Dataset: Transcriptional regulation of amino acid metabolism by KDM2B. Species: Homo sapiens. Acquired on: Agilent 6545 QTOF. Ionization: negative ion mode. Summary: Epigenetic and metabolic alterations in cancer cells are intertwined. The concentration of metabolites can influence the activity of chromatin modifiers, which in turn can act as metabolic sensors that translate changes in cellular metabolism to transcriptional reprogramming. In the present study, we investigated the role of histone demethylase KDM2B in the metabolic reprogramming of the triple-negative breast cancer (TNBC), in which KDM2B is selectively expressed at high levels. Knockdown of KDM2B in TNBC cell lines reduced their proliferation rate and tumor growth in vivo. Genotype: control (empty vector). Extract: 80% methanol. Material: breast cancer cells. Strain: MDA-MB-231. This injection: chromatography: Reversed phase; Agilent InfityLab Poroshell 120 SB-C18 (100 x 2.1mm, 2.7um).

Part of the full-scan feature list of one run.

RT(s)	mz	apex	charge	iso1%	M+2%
137	209.8332	4.8e4	-	-	-
137	225.8970	4.3e4	-	-	-
137	258.9156	4.1e4	-	-	-
138	139.0058	1.2e5	-	-	-
139	364.1190	7.7e4	-	-	-
139	418.0709	7.6e4	1	16	-
139	641.1916	4.0e4	1	25	-
139	401.0158	3.7e4	-	-	-
140	795.1795	6.5e4	1	37	17
140	217.1186	5.4e4	-	-	-
140	386.0956	2.1e5	2	33	-
140	336.0873	1.5e5	1	13	-
140	229.0822	1.2e5	1	10	-
140	356.0683	5.3e4	-	-	-
140	489.9944	4.3e4	-	-	-
140	255.9597	4.2e4	-	-	-
140	275.0098	4.1e4	-	-	-
141	161.0252	1.7e5	-	-	-
141	361.1066	1.4e5	1	13	34
141	513.0977	9.1e4	1	22	9
141	689.9968	6.8e4	1	38	15
141	203.0336	5.8e4	-	-	-
141	267.9856	5.3e4	-	-	-
141	127.0388	4.2e4	-	-	-
141	202.0375	3.9e4	-	-	-
142	160.8407	2.4e5	1	4	90
142	258.1458	1.8e5	1	12	-
142	190.9975	1.6e5	-	-	-
142	166.0267	9.7e4	-	-	-
142	164.8349	7.9e4	-	-	-
142	406.1043	7.7e4	1	18	-
142	260.0455	4.9e4	-	-	-
142	234.0785	4.5e4	-	-	-
142	196.0735	4.0e4	-	-	-
142	219.0266	3.8e4	-	-	-
142	276.0171	3.6e5	1	8	-
142	265.9885	1.7e5	-	-	-
142	205.0515	8.0e4	-	-	-
142	115.0386	7.0e4	-	-	-
142	98.9475	6.5e4	-	-	-
142	160.0288	4.7e4	-	-	-
142	120.0143	3.7e4	-	-	-
143	245.1141	3.0e5	1	12	-
143	231.0983	9.5e4	-	-	-
143	290.9292	9.2e4	1	8	90
145	309.1093	1.7e5	1	12	-
145	190.0170	1.6e5	-	-	-
145	99.0073	5.5e4	-	-	-
146	321.0488	3.4e5	1	10	2
146	443.0704	5.4e4	-	-	-
146	235.0715	4.7e4	-	-	-
146	451.1023	1.7e5	1	18	4
146	441.0740	1.3e5	-	-	-
146	481.0918	8.5e4	1	22	-
146	767.2361	4.4e4	1	30	-
147	246.0614	5.0e4	-	-	-
147	579.0283	3.1e5	-	-	-
147	146.9373	1.7e5	-	-	-
147	235.9260	1.4e5	-	-	-
147	205.8390	1.1e5	-	-	-
147	193.8146	7.0e4	-	-	-
147	136.9084	6.3e4	-	-	-
147	399.1090	6.0e4	1	13	-
147	213.8885	4.7e4	-	-	-
147	215.8677	4.7e4	-	-	-
147	223.8484	4.0e4	-	-	-
147	209.8333	3.8e4	-	-	-
148	201.8014	1.4e5	-	-	-
148	173.0056	7.3e4	-	-	-
149	160.0605	2.2e5	-	-	-
149	262.1294	3.9e4	-	-	-
150	292.0432	1.2e5	1	11	9
151	192.0329	2.1e5	-	-	-
151	290.9292	7.9e4	1	8	90
151	328.0203	4.7e4	-	-	-
151	231.1349	3.3e5	1	13	-
151	198.0739	2.1e5	-	-	-
151	172.0606	1.7e5	-	-	-
151	161.0252	1.7e5	-	-	-
151	361.1065	1.6e5	1	14	35
151	147.0096	1.4e5	-	-	-
151	190.0011	1.4e5	-	-	-
151	207.0312	1.1e5	-	-	-
151	689.9968	6.1e4	1	48	10
151	203.0336	6.1e4	-	-	-
151	580.0308	5.5e4	-	-	-
151	123.0086	4.7e4	-	-	-
151	217.0344	4.7e4	-	-	-
151	283.1643	4.3e4	1	12	-
151	491.1935	4.2e4	-	-	-
151	202.0375	4.1e4	-	-	-
151	351.0784	3.8e4	-	-	-
151	120.0143	3.7e4	-	-	-
152	176.0361	2.6e5	-	-	-
152	146.0254	1.1e5	-	-	-
152	144.0338	1.1e5	-	-	-
152	406.1043	9.8e4	1	19	-
152	174.0444	9.3e4	-	-	-
152	162.9854	7.7e4	-	-	-
152	433.1943	6.9e4	1	21	-
152	255.9597	4.0e4	-	-	-
152	286.0544	3.6e4	-	-	-
152	265.9885	1.8e5	1	8	32
152	162.0412	1.6e5	-	-	-
152	199.0716	1.1e5	-	-	-
152	173.0447	8.1e4	-	-	-
152	260.0455	5.4e4	-	-	-
152	284.0252	4.8e4	-	-	-
152	275.0099	4.6e4	-	-	-
152	295.0939	3.7e4	1	18	-
153	251.1038	5.3e4	-	-	-
154	196.0721	1.6e5	-	-	-
154	453.0762	6.2e4	1	14	-
155	249.0548	7.7e4	-	-	-
156	173.0058	6.5e4	-	-	-
156	740.1872	5.4e4	-	-	-
157	174.0081	5.6e4	-	-	-
157	599.1272	4.6e4	1	26	-
158	305.0453	2.3e5	-	-	-
158	174.0444	6.8e4	-	-	-
158	258.9157	4.4e4	-	-	-
158	237.0878	3.9e4	-	-	-
158	193.8146	1.0e5	-	-	-
158	252.0878	6.2e4	-	-	-
158	188.0243	3.7e4	-	-	-
159	133.0494	2.6e5	-	-	-
159	203.9358	5.5e4	-	-	-
160	201.8014	2.0e5	-	-	-
160	209.8333	6.7e4	-	-	-
160	225.8970	6.0e4	-	-	-
160	215.8678	7.4e4	-	-	-
161	205.8391	2.4e5	-	-	-
161	207.8360	2.1e5	-	-	-
161	164.9263	8.0e4	-	-	-
161	217.8648	4.7e4	-	-	-
161	98.0233	2.3e5	-	-	-
161	223.8484	1.1e5	1	14	-
161	277.0860	1.1e5	1	12	6
161	160.0240	8.4e4	-	-	-
161	213.8885	6.9e4	-	-	-
161	157.8620	4.0e4	-	-	-
162	364.1191	1.1e5	1	14	-
162	172.8668	4.3e4	-	-	-
162	273.0727	4.8e4	1	9	-
163	568.1394	6.5e4	1	19	10
164	337.0448	1.8e5	-	-	-
164	317.0985	2.9e5	1	13	2
164	286.0506	1.4e5	1	12	-
166	400.0794	2.3e5	1	18	4
166	482.1456	5.1e4	1	17	-
166	476.0769	4.8e4	-	-	-
166	436.0562	4.6e4	1	19	39
166	599.1267	4.4e4	1	22	-
166	212.0556	4.0e4	-	-	-
166	259.1301	2.8e5	1	13	-
168	184.0608	7.3e4	-	-	-
168	133.0301	6.2e4	-	-	-
169	235.0723	4.6e4	-	-	-
169	179.8408	4.9e4	-	-	-
170	102.0182	1.4e5	-	-	-
171	259.8934	8.0e4	1	22	80
171	281.9503	7.8e4	-	-	-
171	297.8672	4.6e4	-	-	-
171	251.8631	4.3e4	-	-	-
171	271.9215	3.7e4	-	-	-
171	226.8840	3.7e4	-	-	-
172	158.0131	1.2e5	-	-	-
173	201.1234	1.9e5	-	-	-
173	219.0769	1.9e5	1	13	-
173	202.1077	8.8e4	-	-	-
173	295.8708	4.6e4	1	32	-
173	302.0519	1.0e5	1	12	-
173	360.1275	3.7e4	-	-	-
174	328.1173	1.2e5	1	15	33
174	219.9306	3.9e4	-	-	-
175	174.9551	3.1e5	-	-	-
175	144.0654	2.4e5	-	-	-
175	334.0715	6.5e4	-	-	-
175	177.8438	5.2e4	-	-	-
176	162.0221	3.5e5	-	-	-
176	221.8510	1.1e5	-	-	-
176	322.8646	3.7e4	-	-	-
177	102.9553	1.5e5	-	-	-
177	174.0444	7.0e4	-	-	-
177	229.8816	5.3e4	-	-	-
178	194.0348	9.7e4	-	-	-
178	247.0390	9.2e4	-	-	-
178	298.0697	1.9e5	1	10	-
178	343.0893	1.7e5	1	13	-
178	313.0790	1.6e5	1	14	-
178	365.0499	1.6e5	1	9	-
178	413.0042	1.1e5	1	12	15
178	163.0048	5.4e4	-	-	-
178	411.9953	4.5e4	-	-	-
179	535.1547	3.7e5	1	24	4
179	335.0611	3.5e5	1	13	-
179	129.0180	2.5e5	-	-	-
179	325.0317	1.3e5	1	12	34
179	571.1311	1.2e5	-	-	-
179	302.0657	1.0e5	-	-	-
179	330.0696	7.4e4	-	-	-
179	550.1648	6.3e4	1	24	-
179	557.1367	4.2e4	-	-	-
179	85.0280	3.8e4	-	-	-
179	397.0318	3.7e4	-	-	-
179	573.1288	3.6e4	-	-	-
180	318.0607	2.7e5	1	9	30
180	328.0895	1.8e5	1	11	-
180	447.1189	9.2e4	1	16	-
180	682.1276	5.5e4	1	33	-
180	271.0476	5.4e4	-	-	-
180	350.0717	4.9e4	-	-	-
180	586.1408	4.7e4	-	-	-
180	596.1708	3.7e4	-	-	-
180	358.1003	3.7e4	-	-	-
180	360.0721	3.0e5	-	-	-
180	517.1370	8.7e4	1	23	-
181	409.8975	9.7e4	-	-	-
182	411.8942	1.0e5	-	-	-
182	460.1145	6.1e4	1	26	-
182	376.0666	5.5e4	-	-	-
182	686.0984	5.0e4	1	35	-
182	667.1722	3.8e4	1	43	-
182	499.1174	2.9e5	1	17	8
182	317.0423	1.6e5	-	-	-
182	347.0320	1.5e5	1	11	-
182	307.0135	1.0e5	-	-	-
182	363.0479	8.7e4	-	-	-
182	171.0402	7.2e4	-	-	-
182	271.0370	6.8e4	-	-	-
182	265.0499	4.9e4	-	-	-
182	348.9795	4.4e4	-	-	-
182	275.0515	4.1e4	-	-	-
182	309.0105	4.1e4	-	-	-
183	281.0446	2.3e5	-	-	-
183	449.1051	6.8e4	1	14	-
183	257.0411	4.7e4	-	-	-
184	356.8694	1.9e5	1	8	12
184	306.0268	1.5e5	-	-	-
184	291.9582	1.5e5	1	8	-
184	160.0605	1.3e5	-	-	-
184	187.1081	7.5e4	-	-	-
184	464.0779	6.3e4	1	20	-
184	489.1295	6.3e4	1	23	-
184	240.0181	6.0e4	-	-	-
184	245.1141	5.8e4	-	-	-
184	280.9215	4.1e4	-	-	-
184	158.0447	3.4e5	-	-	-
184	228.0098	2.3e5	1	9	35
184	290.0102	1.9e5	-	-	-
184	218.0296	1.2e5	-	-	-
184	407.0570	1.1e5	1	16	8
184	208.0277	1.1e5	-	-	-
184	296.0254	1.0e5	-	-	-
184	276.0355	8.5e4	-	-	-
184	281.9292	7.8e4	-	-	-
184	321.9910	3.9e4	-	-	-
185	174.0760	1.1e5	-	-	-
185	251.9890	7.5e4	-	-	-
185	255.0292	7.4e4	-	-	-
185	290.9505	5.0e4	-	-	-
186	320.8922	5.9e4	-	-	-
186	355.8754	4.5e4	-	-	-
187	175.0408	3.0e5	-	-	-
187	540.1504	3.7e4	1	21	-
187	360.0866	2.4e5	1	14	5
188	373.0997	1.2e5	-	-	-
188	428.2155	4.9e4	1	23	-
189	222.0435	1.1e5	-	-	-
189	88.0025	5.7e4	-	-	-
189	251.1038	1.1e5	-	-	-
189	237.0917	8.9e4	-	-	-
189	213.8884	5.8e4	-	-	-
191	205.8391	1.7e5	-	-	-
192	418.0924	8.3e4	1	17	-
192	127.0388	4.2e4	-	-	-
192	158.0132	1.0e5	-	-	-
194	467.0909	4.1e4	1	17	-
194	142.0497	2.6e5	-	-	-
194	174.0444	7.5e4	-	-	-
195	328.0455	1.5e5	1	13	-
195	130.0496	1.1e5	-	-	-
195	396.0542	1.1e5	1	14	-
195	174.0080	6.5e4	-	-	-
195	308.1258	2.4e5	1	19	-
195	326.1359	3.8e4	-	-	-
196	200.0556	2.2e5	-	-	-
197	187.1080	2.9e5	-	-	-
197	477.1662	4.1e4	1	24	-
197	519.0835	1.2e5	1	18	9
197	306.0763	8.6e4	1	10	-
200	281.1147	4.5e4	-	-	-
201	216.0869	3.1e5	1	10	-
201	251.1038	1.3e5	-	-	-
201	193.0155	6.6e4	-	-	-
201	211.0720	4.8e4	-	-	-
202	485.0967	1.4e5	2	39	-
202	291.8765	3.9e4	-	-	-
203	180.0656	6.1e4	-	-	-
203	190.0010	8.4e4	-	-	-
203	593.1344	7.1e4	1	25	11
204	202.1077	8.1e4	-	-	-
204	271.0476	6.1e4	-	-	-
204	576.1057	5.4e4	1	18	-
204	222.0400	1.8e5	1	12	-
205	295.0940	2.3e5	1	16	-
205	231.0441	2.3e5	1	9	-
205	215.1394	1.1e5	-	-	-
205	185.0560	4.4e4	-	-	-
206	220.0280	6.7e4	-	-	-
206	205.0129	4.9e4	-	-	-
206	309.1093	2.2e5	1	16	-
206	316.1512	7.6e4	1	12	-
207	422.0880	3.7e4	1	19	-
207	477.1662	4.5e4	1	24	-
207	319.0704	3.9e4	-	-	-
208	567.9156	2.3e5	-	-	-
208	305.0449	4.2e4	-	-	-
208	435.1184	3.9e4	-	-	-
209	183.0266	4.9e4	-	-	-
209	604.9050	8.4e4	-	-	-
209	135.0093	4.9e4	-	-	-
210	178.0154	3.9e4	-	-	-
211	365.0663	1.3e5	1	15	-
211	442.0177	4.2e4	-	-	-
212	292.1308	2.0e5	1	15	-
212	285.0321	1.2e5	1	10	37
212	215.0668	5.6e4	-	-	-
212	625.1599	5.1e4	1	27	16
212	405.1086	4.7e4	-	-	-
213	140.9926	4.2e4	-	-	-
214	153.0309	3.2e5	1	4	-
216	392.1139	4.0e4	-	-	-
217	265.1194	1.4e5	1	13	-
217	230.5295	1.2e5	-	-	-
217	399.1997	5.4e4	1	21	-
217	219.9306	3.9e4	-	-	-
217	207.8360	1.6e5	-	-	-
217	221.8510	1.4e5	-	-	-
217	283.0685	8.0e4	-	-	-
217	170.8696	6.5e4	-	-	-
217	209.8333	5.8e4	-	-	-
217	267.8559	4.5e4	-	-	-
217	217.8648	4.2e4	-	-	-
218	261.0547	6.8e4	-	-	-
218	400.0794	4.8e4	1	15	-
219	279.0982	2.9e5	1	13	-
219	180.8987	2.0e5	-	-	-
219	497.1032	1.2e5	1	21	8
219	330.1308	9.0e4	-	-	-
219	554.1239	7.3e4	1	16	-
219	182.8957	6.7e4	-	-	-
219	126.8797	4.1e4	-	-	-
220	136.9084	9.5e4	-	-	-
220	177.8437	6.1e4	-	-	-
220	157.8620	4.0e4	-	-	-
220	185.0561	2.4e5	1	9	-
220	258.1458	1.4e5	-	-	-
220	197.0557	1.1e5	1	12	-
220	198.9357	1.1e5	-	-	-
220	123.9452	5.2e4	-	-	-
220	243.0444	3.8e4	-	-	-
221	277.0862	1.5e5	1	10	-
221	114.0546	1.2e5	-	-	-
221	318.8950	6.1e4	-	-	-
221	103.9187	3.8e4	-	-	-
222	417.1089	2.0e5	1	16	5
222	190.0169	1.4e5	-	-	-
222	316.8990	9.4e4	-	-	-
222	352.8748	7.9e4	1	10	91
222	188.9322	5.4e4	-	-	-
223	112.0390	4.0e4	-	-	-
223	215.8677	7.1e4	-	-	-
224	165.0204	1.3e5	-	-	-
224	605.9123	5.5e4	1	18	-
224	185.8742	4.1e4	-	-	-
224	220.8546	3.9e4	-	-	-
224	202.1077	7.9e4	-	-	-
224	576.9099	5.1e4	-	-	-
224	547.9578	3.9e4	-	-	-
225	99.0073	8.7e4	-	-	-
225	211.8733	5.4e4	-	-	-
225	235.9260	2.5e5	-	-	-
225	223.8483	1.4e5	-	-	-
225	229.8817	8.4e4	-	-	-
225	119.0333	6.8e4	-	-	-
225	179.8407	6.7e4	-	-	-
226	376.1184	1.0e5	1	15	-
226	265.8587	4.6e4	-	-	-
226	228.8850	4.5e4	-	-	-
226	358.1260	1.6e5	1	13	-
227	233.0963	8.1e4	-	-	-
227	683.1670	7.8e4	1	29	12
227	568.9174	4.6e4	-	-	-
227	595.1502	5.0e4	1	22	-
227	387.2247	4.2e4	1	20	-
228	309.1131	5.2e4	1	16	-
228	369.1779	4.6e4	1	15	-
229	354.9998	5.8e4	-	-	-
229	117.0544	2.5e5	-	-	-
